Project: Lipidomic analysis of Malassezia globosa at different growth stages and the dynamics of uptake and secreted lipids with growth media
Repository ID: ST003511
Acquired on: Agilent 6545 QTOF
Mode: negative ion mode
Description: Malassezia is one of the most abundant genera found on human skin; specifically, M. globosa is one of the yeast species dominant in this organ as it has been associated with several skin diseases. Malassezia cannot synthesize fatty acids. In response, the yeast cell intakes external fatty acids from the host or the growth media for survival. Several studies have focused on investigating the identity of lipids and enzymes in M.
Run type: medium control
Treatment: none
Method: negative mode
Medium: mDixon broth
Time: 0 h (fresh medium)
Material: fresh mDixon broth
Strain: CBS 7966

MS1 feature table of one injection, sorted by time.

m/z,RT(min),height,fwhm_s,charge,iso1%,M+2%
441.289,8.66,1.6e3,3,-,-,-
451.327,8.66,1.4e3,4,-,-,-
445.281,8.66,1.1e3,7,-,-,-
725.643,8.67,2.4e3,4,-,-,-
139.007,8.67,1.6e3,7,-,-,-
240.062,8.67,1.2e3,6,-,-,-
387.099,8.67,1.1e3,3,-,-,-
383.192,8.67,1.0e3,4,-,-,-
486.293,8.68,2.3e3,8,-,-,-
421.228,8.68,1.9e3,3,-,-,-
681.550,8.68,1.9e3,3,-,-,-
493.374,8.68,1.7e3,3,1,45,-
639.541,8.68,1.7e3,3,-,-,-
417.284,8.68,1.4e3,4,-,-,-
471.278,8.68,1.4e3,9,-,-,-
416.285,8.68,1.4e3,3,-,-,-
409.280,8.68,1.4e3,3,-,-,-
459.294,8.68,1.2e3,4,-,-,-
725.575,8.68,1.2e3,5,1,63,-
729.180,8.68,1.1e3,5,-,-,-
329.271,8.68,2.6e3,3,1,19,-
414.274,8.68,2.6e3,2,-,-,-
284.286,8.68,2.4e3,2,-,-,-
505.335,8.68,2.0e3,5,-,-,-
487.289,8.68,1.9e3,8,1,44,71
309.175,8.68,1.4e3,3,-,-,-
682.551,8.68,1.4e3,2,-,-,-
477.342,8.68,1.3e3,3,1,39,-
275.169,8.68,1.2e3,3,-,-,-
459.279,8.68,1.2e3,8,-,-,-
458.281,8.68,1.2e3,5,-,-,-
680.554,8.68,1.2e3,3,-,-,-
697.545,8.68,1.1e3,2,-,-,-
773.645,8.68,1.0e3,4,1,48,-
337.206,8.69,2.4e3,3,1,29,-
653.538,8.69,2.4e3,2,1,50,20
451.294,8.69,2.3e3,4,-,-,-
401.273,8.69,2.1e3,3,-,-,-
297.154,8.69,1.9e3,4,-,-,-
284.300,8.69,1.7e3,4,-,-,-
416.326,8.69,1.4e3,7,-,-,-
395.265,8.69,1.3e3,3,1,43,-
381.233,8.69,1.3e3,4,-,-,-
591.466,8.69,1.2e3,5,-,-,-
239.097,8.69,1.1e3,3,-,-,-
652.540,8.69,1.0e3,3,-,-,-
877.807,8.69,1.0e3,2,-,-,-
265.149,8.69,2.8e3,5,-,-,-
351.253,8.69,2.5e3,3,-,-,-
423.296,8.69,1.4e3,3,1,33,-
743.600,8.69,1.1e3,4,-,-,-
429.265,8.69,1.0e3,3,-,-,-
167.038,8.70,1.2e3,6,-,-,-
726.647,8.70,1.1e3,5,-,-,-
119.025,8.70,1.2e3,4,-,-,-
661.441,8.71,3.2e3,3,1,42,-
105.017,8.71,1.9e3,4,-,-,-
803.107,8.71,1.3e3,5,-,-,-
565.380,8.71,1.2e3,5,-,-,-
461.334,8.71,1.2e3,4,-,-,-
804.109,8.73,1.2e3,3,-,-,-
470.281,8.74,1.3e3,9,-,-,-
147.009,8.76,1.8e3,2,-,-,-
146.012,8.76,1.1e3,7,-,-,-
232.013,8.77,2.1e3,5,-,-,-
175.004,8.78,2.6e3,7,-,-,-
982.989,8.78,2.2e3,6,-,-,-
104.997,8.78,1.6e3,4,-,-,-
249.021,8.78,1.3e3,7,-,-,-
174.024,8.78,1.2e3,5,-,-,-
187.004,8.79,1.7e3,5,-,-,-
174.007,8.79,2.5e3,7,-,-,-
170.833,8.79,2.1e3,7,-,-,-
734.537,8.79,1.7e3,4,1,38,-
217.035,8.79,1.3e3,3,-,-,-
176.020,8.79,1.1e3,5,-,-,-
104.021,8.80,1.1e3,7,-,-,-
247.025,8.80,1.4e3,6,-,-,-
496.296,8.81,1.2e3,3,-,-,-
132.923,8.82,1.6e3,4,-,-,-
513.305,8.83,1.1e3,5,-,-,-
497.294,8.83,1.1e3,5,1,47,-
710.539,8.83,1.9e3,3,1,62,-
469.298,8.83,1.5e3,4,-,-,-
381.339,8.84,1.1e3,5,-,-,-
115.921,8.85,2.0e3,10,-,-,-
645.512,8.85,1.8e3,3,1,37,-
223.029,8.85,1.9e3,5,-,-,-
684.523,8.85,1.2e3,4,-,-,-
239.060,8.86,2.1e3,4,-,-,-
313.079,8.86,1.7e3,4,-,-,-
465.342,8.86,1.0e3,4,1,40,-
416.326,8.87,1.3e3,4,-,-,-
165.041,8.88,3.0e3,5,1,17,-
109.041,8.88,1.4e3,5,-,-,-
417.323,8.88,2.6e3,6,-,-,-
461.331,8.88,1.1e3,8,-,-,-
293.179,8.89,1.7e3,8,-,-,-
459.327,8.89,1.3e3,6,-,-,-
139.007,8.90,1.6e3,6,-,-,-
159.020,8.93,1.0e3,3,-,-,-
128.001,8.94,1.1e3,3,-,-,-
116.025,8.96,1.2e3,4,-,-,-
168.836,8.99,1.5e3,9,-,-,-
220.028,8.99,1.1e3,5,-,-,-
671.528,9.00,1.1e3,4,-,-,-
129.020,9.01,1.9e3,7,-,-,-
143.901,9.01,1.9e3,2,-,-,-
743.139,9.02,1.3e3,3,1,48,53
132.868,9.03,2.9e3,16,-,-,-
136.862,9.03,1.3e3,11,-,-,-
489.317,9.04,1.0e3,3,-,-,-
109.041,9.05,1.4e3,3,-,-,-
218.928,9.05,1.3e3,2,-,-,-
231.013,9.05,1.1e3,11,-,-,-
105.017,9.09,1.8e3,3,-,-,-
207.010,9.10,1.1e3,12,-,-,-
311.297,9.12,3.0e3,4,1,34,-
247.027,9.13,1.0e3,3,-,-,-
190.019,9.14,1.8e3,3,-,-,-
160.010,9.16,1.1e3,12,-,-,-
428.288,9.16,1.0e3,3,-,-,-
132.013,9.17,1.7e3,6,-,-,-
129.002,9.17,1.2e3,6,-,-,-
113.003,9.20,2.0e3,5,-,-,-
206.015,9.20,1.1e3,3,-,-,-
176.006,9.20,1.1e3,6,-,-,-
159.021,9.21,1.1e3,5,-,-,-
191.016,9.21,1.6e3,3,-,-,-
112.007,9.22,1.4e3,3,-,-,-
125.900,9.22,1.3e3,3,-,-,-
134.865,9.25,3.1e3,35,-,-,-
782.174,9.27,1.9e3,5,-,-,-
811.183,9.27,1.8e3,4,1,73,79
148.008,9.27,1.0e3,3,-,-,-
172.830,9.27,1.6e3,24,-,-,-
713.183,9.27,1.4e3,4,1,52,62
810.186,9.27,1.4e3,4,-,-,-
158.036,9.28,1.3e3,2,-,-,-
104.001,9.29,1.1e3,3,-,-,-
104.997,9.30,1.5e3,4,-,-,-
161.004,9.31,1.3e3,15,-,-,-
176.020,9.34,1.1e3,7,-,-,-
669.513,9.35,2.3e3,4,1,47,-
123.902,9.35,1.8e3,21,-,-,-
429.285,9.36,1.5e3,10,1,35,-
234.027,9.36,1.2e3,9,-,-,-
175.021,9.39,2.0e3,10,-,-,-
146.012,9.40,1.7e3,4,-,-,-
174.025,9.40,1.9e3,2,-,-,-
109.041,9.40,1.2e3,8,-,-,-
105.017,9.41,1.4e3,10,-,-,-
221.024,9.42,1.1e3,5,-,-,-
182.988,9.43,1.8e3,8,-,-,-
206.014,9.46,1.4e3,3,-,-,-
489.315,9.46,1.1e3,21,-,-,-
201.023,9.47,2.5e3,2,-,-,-
247.025,9.47,1.8e3,9,-,-,-
116.026,9.49,1.3e3,7,-,-,-
133.010,9.50,2.4e3,3,-,-,-
160.008,9.51,1.2e3,5,-,-,-
132.924,9.52,1.4e3,4,-,-,-
245.029,9.57,1.2e3,10,-,-,-
149.004,9.58,1.3e3,10,-,-,-
128.999,9.58,1.1e3,19,-,-,-
129.021,9.59,1.8e3,4,-,-,-
686.538,9.60,2.4e3,4,1,51,17
146.012,9.61,1.5e3,2,-,-,-
103.002,9.62,1.7e3,3,-,-,-
161.004,9.62,1.3e3,4,-,-,-
231.013,9.63,1.2e3,4,-,-,-
239.061,9.66,2.0e3,5,-,-,-
165.041,9.66,1.2e3,8,-,-,-
221.023,9.66,1.0e3,5,-,-,-
177.003,9.67,1.1e3,8,-,-,-
104.997,9.70,1.6e3,4,-,-,-
593.481,9.71,2.8e3,11,1,44,22
107.025,9.71,1.2e3,2,-,-,-
712.555,9.73,2.1e3,5,1,52,-
489.312,9.73,1.3e3,4,-,-,-
170.833,9.76,2.0e3,21,-,-,-
160.011,9.76,1.1e3,4,-,-,-
559.329,9.78,1.0e3,5,-,-,-
112.007,9.79,1.2e3,4,-,-,-
248.024,9.82,2.4e3,7,-,-,-
557.459,9.84,1.5e3,4,-,-,-
107.025,9.85,1.3e3,4,-,-,-
182.988,9.87,1.4e3,8,-,-,-
220.027,9.87,1.1e3,3,-,-,-
119.025,9.89,1.2e3,3,-,-,-
293.179,9.96,1.3e3,6,-,-,-
206.014,9.97,1.1e3,6,-,-,-
177.001,9.98,1.2e3,6,-,-,-
1033.906,10.00,1.0e3,2,-,-,-
219.028,10.01,1.7e3,2,-,-,-
139.007,10.03,1.2e3,2,-,-,-
134.894,10.06,1.0e3,3,-,-,-
218.032,10.07,1.4e3,10,-,-,-
177.017,10.08,1.1e3,11,-,-,-
158.027,10.10,1.1e3,4,-,-,-
